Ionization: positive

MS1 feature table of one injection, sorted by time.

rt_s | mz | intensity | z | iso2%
244 | 115.964 | 1.1e1 | - | -
244 | 445.128 | 1.5e1 | - | -
245 | 158.004 | 1.3e1 | - | -
245 | 619.079 | 3.8e1 | - | -
245 | 665.089 | 3.4e1 | - | -
246 | 588.149 | 2.8e1 | - | -
246 | 280.033 | 1.4e1 | - | -
248 | 111.019 | 4.3e1 | - | -
248 | 610.275 | 1.9e1 | - | -
248 | 579.156 | 9.9e0 | - | -
249 | 431.097 | 5.2e1 | - | -
249 | 145.935 | 1.3e1 | - | -
249 | 447.089 | 2.4e1 | - | -
250 | 549.156 | 1.4e1 | - | -
250 | 589.606 | 1.3e1 | - | -
250 | 569.175 | 5.0e1 | - | -
251 | 330.552 | 4.3e1 | 1 | -
251 | 1748.395 | 2.4e1 | - | -
251 | 610.264 | 3.9e1 | - | -
251 | 900.645 | 3.0e1 | - | -
251 | 603.111 | 2.9e1 | - | -
251 | 310.540 | 1.1e1 | - | -
252 | 566.534 | 2.2e1 | - | -
252 | 593.603 | 1.1e1 | - | -
252 | 141.960 | 3.6e1 | - | -
252 | 563.207 | 2.8e1 | - | -
254 | 597.181 | 3.2e1 | - | -
254 | 186.958 | 3.4e1 | - | -
254 | 476.302 | 2.5e1 | - | -
254 | 114.972 | 1.1e1 | - | -
255 | 757.212 | 3.2e1 | - | -
255 | 612.165 | 2.0e1 | - | -
255 | 145.931 | 1.7e1 | - | -
256 | 141.962 | 4.7e1 | - | -
256 | 758.225 | 1.2e1 | - | -
256 | 237.193 | 4.2e1 | - | -
257 | 331.170 | 2.3e1 | - | -
257 | 115.968 | 1.9e1 | - | -
257 | 145.937 | 1.3e1 | - | -
258 | 633.130 | 2.7e1 | - | -
258 | 529.048 | 4.8e1 | - | -
258 | 649.574 | 1.3e1 | - | -
259 | 552.316 | 3.8e1 | - | -
259 | 652.085 | 2.2e1 | - | -
259 | 694.089 | 2.0e1 | - | -
259 | 1240.255 | 1.9e1 | - | -
259 | 945.160 | 1.8e1 | - | -
259 | 614.146 | 1.4e1 | - | -
259 | 621.628 | 1.1e1 | - | -
259 | 536.239 | 3.3e1 | - | -
259 | 1213.286 | 2.5e1 | - | -
259 | 690.107 | 1.9e1 | - | -
261 | 186.963 | 3.2e1 | - | -
261 | 577.163 | 2.6e1 | - | -
263 | 171.995 | 1.5e1 | - | -
263 | 115.962 | 1.4e1 | - | -
263 | 112.957 | 1.0e1 | - | -
263 | 110.020 | 1.0e1 | - | -
263 | 114.972 | 1.0e1 | - | -
264 | 112.019 | 1.1e1 | - | -
264 | 182.975 | 1.0e1 | - | -
264 | 105.034 | 4.1e1 | - | -
264 | 111.983 | 2.2e1 | - | -
264 | 426.029 | 2.0e1 | - | -
264 | 147.048 | 1.9e1 | - | -
264 | 143.964 | 1.0e1 | - | -
265 | 665.074 | 3.1e1 | - | -
265 | 406.062 | 2.5e1 | - | -
265 | 755.194 | 2.1e1 | - | -
265 | 143.110 | 1.5e1 | - | -
265 | 158.008 | 1.0e1 | - | -
265 | 744.599 | 1.0e1 | - | -
266 | 771.212 | 3.5e1 | - | -
266 | 930.111 | 1.1e1 | - | -
266 | 680.094 | 5.1e1 | - | -
266 | 801.185 | 4.5e1 | 1 | -
266 | 1573.428 | 3.3e1 | - | -
266 | 340.051 | 3.1e1 | - | -
266 | 820.199 | 3.0e1 | - | -
266 | 577.153 | 2.2e1 | - | -
266 | 1072.204 | 1.3e1 | - | -
266 | 1575.422 | 1.2e1 | - | -
267 | 559.059 | 3.8e1 | - | -
267 | 785.186 | 2.5e1 | - | -
267 | 683.120 | 2.0e1 | - | -
267 | 1927.448 | 1.4e1 | - | -
267 | 219.105 | 4.6e1 | - | -
267 | 663.129 | 2.6e1 | - | -
268 | 177.057 | 1.4e1 | - | -
269 | 186.959 | 3.4e1 | - | -
269 | 577.163 | 2.3e1 | - | -
269 | 804.416 | 1.8e1 | - | -
269 | 169.980 | 1.5e1 | - | -
269 | 579.173 | 4.9e1 | 1 | -
269 | 155.037 | 1.4e1 | - | -
269 | 804.783 | 1.3e1 | - | -
269 | 110.014 | 1.1e1 | - | -
270 | 736.745 | 2.2e1 | 3 | -
271 | 483.240 | 4.9e1 | - | -
271 | 496.227 | 1.5e1 | - | -
